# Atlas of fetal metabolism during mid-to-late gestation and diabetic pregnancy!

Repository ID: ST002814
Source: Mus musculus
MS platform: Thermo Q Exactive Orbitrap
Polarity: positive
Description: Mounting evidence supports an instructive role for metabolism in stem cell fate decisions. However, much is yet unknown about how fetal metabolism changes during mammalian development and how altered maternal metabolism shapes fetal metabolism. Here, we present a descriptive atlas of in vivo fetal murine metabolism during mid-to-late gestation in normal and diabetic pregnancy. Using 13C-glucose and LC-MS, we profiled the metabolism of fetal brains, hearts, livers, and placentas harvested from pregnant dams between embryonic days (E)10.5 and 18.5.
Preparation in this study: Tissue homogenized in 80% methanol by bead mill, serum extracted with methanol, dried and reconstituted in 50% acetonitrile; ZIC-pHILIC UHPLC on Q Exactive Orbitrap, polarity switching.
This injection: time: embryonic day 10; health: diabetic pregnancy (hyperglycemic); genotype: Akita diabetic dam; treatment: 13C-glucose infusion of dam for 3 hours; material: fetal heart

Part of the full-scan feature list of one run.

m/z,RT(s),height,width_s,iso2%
277.958,870,6.9e3,110,-
257.968,870,6.2e3,92,-
137.981,870,5.3e3,103,-
116.108,870,4.1e3,138,-
197.017,873,3.9e4,131,-
193.095,873,3.4e4,142,-
212.059,873,2.8e4,49,-
247.983,873,5.1e3,113,-
240.998,873,4.9e3,128,-
275.978,873,4.6e3,92,-
403.938,873,4.6e3,53,-
102.013,873,4.1e3,63,-
419.915,873,4.1e3,25,-
290.035,877,1.3e4,128,-
294.025,877,9.7e3,117,-
116.002,877,7.0e3,163,-
269.005,877,6.9e3,113,-
260.998,877,5.5e3,71,-
153.958,877,5.4e3,139,-
331.944,877,5.2e3,92,-
79.014,877,4.8e3,49,-
212.986,877,4.5e3,118,-
212.131,880,3.2e4,60,-
434.892,880,2.1e4,21,-
250.994,880,2.0e4,117,-
174.001,880,1.3e4,128,-
378.901,880,1.1e4,110,-
417.866,880,9.8e3,21,-
300.923,880,7.5e3,74,-
439.848,880,7.2e3,21,-
124.004,880,5.7e3,159,-
497.888,880,5.4e3,14,-
100.025,880,4.5e3,135,-
118.073,880,4.3e3,46,-
198.001,884,2.5e4,142,-
209.069,884,2.3e4,77,-
162.071,884,1.5e4,131,-
251.978,884,1.3e4,121,-
240.048,884,1.1e4,146,-
199.997,884,7.6e3,163,-
195.974,884,6.3e3,142,-
454.870,884,5.8e3,95,-
137.984,887,4.9e4,186,-
297.961,887,2.4e4,194,-
351.938,887,2.0e4,102,-
216.048,887,1.1e4,124,-
304.937,887,9.5e3,124,-
239.964,887,9.4e3,138,-
173.017,887,8.5e3,124,-
354.036,887,7.9e3,131,-
79.030,887,5.0e3,70,-
156.991,887,4.8e3,114,-
118.101,887,4.7e3,70,-
223.980,887,4.5e3,64,-
394.969,887,4.2e3,25,-
153.091,887,4.0e3,153,-
178.903,891,9.1e3,113,-
220.920,891,5.1e3,92,-
116.082,894,9.1e4,35,-
452.881,894,6.3e3,88,-
239.014,894,4.8e3,67,-
183.975,894,4.4e3,35,-
218.936,894,4.4e3,124,-
113.072,894,4.0e3,18,-
374.904,898,1.6e4,78,-
239.933,898,1.5e4,135,-
223.955,898,1.4e4,160,-
274.944,898,1.3e4,99,-
316.991,898,5.4e3,88,-
376.018,898,4.8e3,35,-
419.893,898,4.4e3,46,-
119.086,898,4.0e3,124,-
122.007,902,3.8e4,187,-
273.960,902,3.5e4,95,-
220.925,902,2.0e4,173,-
222.921,902,1.4e4,70,-
261.946,902,7.6e3,77,-
212.140,902,7.5e3,46,-
179.011,902,6.5e3,163,-
438.841,902,5.9e3,56,-
262.907,902,5.8e3,153,-
536.863,902,4.0e3,24,-
143.040,905,9.4e4,155,-
96.958,905,1.8e4,173,-
126.053,905,9.7e3,52,-
215.974,905,8.8e3,85,-
242.907,905,8.0e3,74,-
356.006,905,7.7e3,67,-
121.973,905,6.1e3,92,-
344.893,905,5.0e3,149,-
340.029,905,4.2e3,42,-
252.049,905,4.1e3,24,-
142.948,908,1.1e5,170,-
195.983,908,2.1e4,77,-
180.904,908,1.3e4,85,-
238.899,908,1.1e4,60,-
202.069,908,8.1e3,84,-
136.947,908,6.4e3,124,-
198.906,908,5.4e3,135,-
161.999,908,4.5e3,63,-
178.969,908,4.1e3,32,-
203.956,912,5.4e4,81,-
219.983,912,2.7e4,109,-
296.926,912,2.5e4,45,-
418.893,912,1.6e4,67,-
146.926,912,1.1e4,38,-
196.967,912,9.5e3,63,-
212.117,912,7.4e3,42,-
384.905,912,7.1e3,38,-
180.940,912,6.5e3,70,-
122.970,912,6.3e3,99,-
222.947,912,6.0e3,70,-
220.897,912,5.2e3,24,-
142.939,912,5.0e3,146,-
156.139,912,4.9e3,42,-
219.930,912,4.9e3,99,-
118.121,912,4.9e3,38,-
162.929,915,6.7e4,77,-
120.973,915,5.0e4,95,-
250.051,915,4.6e4,88,-
218.896,915,1.9e4,52,-
340.916,915,1.7e4,59,-
422.865,915,1.1e4,52,-
212.137,915,1.0e4,35,-
244.903,915,8.9e3,42,-
160.902,915,8.3e3,56,-
260.912,915,7.3e3,53,-
462.858,915,6.4e3,24,-
140.959,915,6.0e3,81,-
216.067,915,5.0e3,139,-
458.886,915,4.9e3,24,-
200.894,915,4.3e3,21,-
218.949,919,2.6e4,41,-
120.024,919,1.1e4,134,-
266.915,919,1.0e4,45,-
260.881,919,8.2e3,38,-
240.919,919,6.0e3,45,-
242.878,919,5.6e3,24,-
198.962,919,4.7e3,38,-
202.886,919,4.1e3,21,-
164.930,922,1.1e5,48,-
186.944,922,9.5e4,41,14
119.040,922,4.3e4,123,-
136.950,922,2.8e4,66,-
406.888,922,1.6e4,31,-
362.898,922,1.5e4,35,-
262.938,922,9.0e3,31,-
306.928,922,7.4e3,38,-
524.858,922,6.2e3,32,-
528.830,922,5.8e3,31,-
188.027,922,5.8e3,31,-
202.922,926,1.4e5,41,-
268.893,926,9.0e4,31,-
226.937,926,7.4e4,35,-
184.920,926,6.5e4,35,-
186.912,926,4.6e4,35,-
204.923,926,1.9e4,35,-
166.046,926,1.8e4,221,-
310.912,926,1.1e4,35,-
280.911,926,9.1e3,28,-
228.934,926,9.1e3,45,-
248.912,926,8.9e3,31,-
424.024,926,8.6e3,20,-
284.920,926,8.4e3,24,-
145.019,926,8.1e3,73,-
107.071,926,6.8e3,307,-
228.910,926,6.2e3,21,-
264.934,926,5.1e3,14,-
115.123,926,4.8e3,92,-
384.880,926,4.8e3,24,-
292.908,929,5.7e4,21,-
308.886,929,4.5e4,21,-
226.905,929,4.1e4,28,-
358.880,929,3.9e4,17,-
374.858,929,3.3e4,20,-
398.873,929,3.1e4,17,-
266.897,929,2.8e4,17,-
464.845,929,2.6e4,17,-
414.850,929,2.3e4,17,-
182.024,929,2.0e4,148,-
546.793,929,1.6e4,14,-
480.821,929,1.4e4,14,-
402.016,929,1.2e4,20,-
396.876,929,1.0e4,14,-
270.894,929,1.0e4,17,-
352.876,929,8.5e3,20,-
294.906,929,6.4e3,17,-
140.997,929,5.9e3,77,-
444.851,932,1.6e4,17,-
88.059,932,7.4e3,341,-
550.814,932,6.4e3,14,-
142.006,936,2.0e4,58,-
256.059,946,5.9e4,26,-
261.121,946,2.7e4,30,-
228.951,946,2.4e4,44,-
128.948,949,2.1e5,29,-
169.004,949,1.3e5,26,-
853.794,949,9.5e4,33,-
168.969,949,9.4e4,23,-
937.777,949,7.1e4,26,-
